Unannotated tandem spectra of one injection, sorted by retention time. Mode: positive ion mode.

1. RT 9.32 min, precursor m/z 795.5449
m/z 795.5414 intensité 100

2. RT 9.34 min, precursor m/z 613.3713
m/z 613.3686 intensité 100

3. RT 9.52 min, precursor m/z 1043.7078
m/z 1043.7015 intensité 100
m/z 1043.8890 intensité 4
m/z 1043.9779 intensité 3

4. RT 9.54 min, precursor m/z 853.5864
m/z 853.5821 intensité 100

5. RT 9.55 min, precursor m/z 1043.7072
m/z 1043.7023 intensité 100
m/z 1043.8892 intensité 5
m/z 1043.9795 intensité 4

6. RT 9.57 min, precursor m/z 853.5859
m/z 853.5823 intensité 100
m/z 853.7209 intensité 4
m/z 853.7872 intensité 4

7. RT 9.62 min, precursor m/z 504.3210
m/z 503.3583 intensité 89
m/z 504.3640 intensité 100

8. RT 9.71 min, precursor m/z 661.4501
m/z 661.4469 intensité 100

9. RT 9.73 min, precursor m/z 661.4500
m/z 619.3984 intensité 1
m/z 661.4464 intensité 100

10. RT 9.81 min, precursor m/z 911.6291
m/z 911.6237 intensité 100
m/z 911.7747 intensité 5
m/z 911.8492 intensité 4

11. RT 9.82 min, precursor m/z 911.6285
m/z 911.6239 intensité 100

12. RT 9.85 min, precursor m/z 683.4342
m/z 683.4308 intensité 100

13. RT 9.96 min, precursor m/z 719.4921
m/z 719.4891 intensité 100

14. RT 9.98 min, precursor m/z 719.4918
m/z 677.4390 intensité 1
m/z 719.4882 intensité 100

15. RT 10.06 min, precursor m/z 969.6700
m/z 969.6646 intensité 100
m/z 969.8318 intensité 4
m/z 969.9126 intensité 4

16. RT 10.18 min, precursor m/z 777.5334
m/z 777.5302 intensité 100
m/z 777.6532 intensité 4
m/z 777.7062 intensité 3

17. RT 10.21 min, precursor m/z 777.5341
m/z 777.5305 intensité 100
m/z 777.6526 intensité 3
m/z 777.7065 intensité 3

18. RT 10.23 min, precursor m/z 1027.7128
m/z 1027.7070 intensité 100
m/z 1027.8893 intensité 6
m/z 1027.9761 intensité 5

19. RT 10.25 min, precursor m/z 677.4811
m/z 677.4785 intensité 100

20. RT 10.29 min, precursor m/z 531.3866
m/z 531.3843 intensité 100

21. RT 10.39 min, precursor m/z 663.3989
m/z 59.0230 intensité 33
m/z 194.1175 intensité 32
m/z 209.9061 intensité 34
m/z 211.1973 intensité 38
m/z 334.8644 intensité 32
m/z 338.8940 intensité 33
m/z 364.2842 intensité 69
m/z 365.2848 intensité 67
m/z 404.7698 intensité 40
m/z 443.3424 intensité 50
m/z 450.1985 intensité 32
m/z 450.2532 intensité 33
m/z 543.3752 intensité 100
m/z 625.4948 intensité 51

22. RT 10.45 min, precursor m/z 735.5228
m/z 735.5190 intensité 100

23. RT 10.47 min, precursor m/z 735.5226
m/z 735.5197 intensité 100
m/z 735.6299 intensité 3
m/z 735.6823 intensité 3

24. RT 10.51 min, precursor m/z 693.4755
m/z 693.4724 intensité 100

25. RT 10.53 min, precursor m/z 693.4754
m/z 693.4726 intensité 100

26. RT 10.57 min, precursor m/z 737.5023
m/z 737.4985 intensité 100

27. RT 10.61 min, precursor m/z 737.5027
m/z 737.4982 intensité 100

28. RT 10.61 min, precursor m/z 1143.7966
m/z 431.9167 intensité 1
m/z 1143.7893 intensité 100

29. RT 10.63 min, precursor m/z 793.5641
m/z 793.5610 intensité 100

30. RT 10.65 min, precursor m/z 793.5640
m/z 793.5608 intensité 100
m/z 793.7440 intensité 3

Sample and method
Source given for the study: environmental samples
Instrument: LTQ Orbitrap Elite
Study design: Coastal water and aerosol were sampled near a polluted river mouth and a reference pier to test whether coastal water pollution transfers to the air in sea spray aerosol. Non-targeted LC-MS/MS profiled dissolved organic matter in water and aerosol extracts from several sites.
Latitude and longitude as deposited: 32.55 N, 117.08 W
Extract: PPL solid-phase extraction
Setting: river water (Tijuana River)
Material: seawater or river water
Method: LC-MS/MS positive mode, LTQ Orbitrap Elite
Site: Tijuana River
Project: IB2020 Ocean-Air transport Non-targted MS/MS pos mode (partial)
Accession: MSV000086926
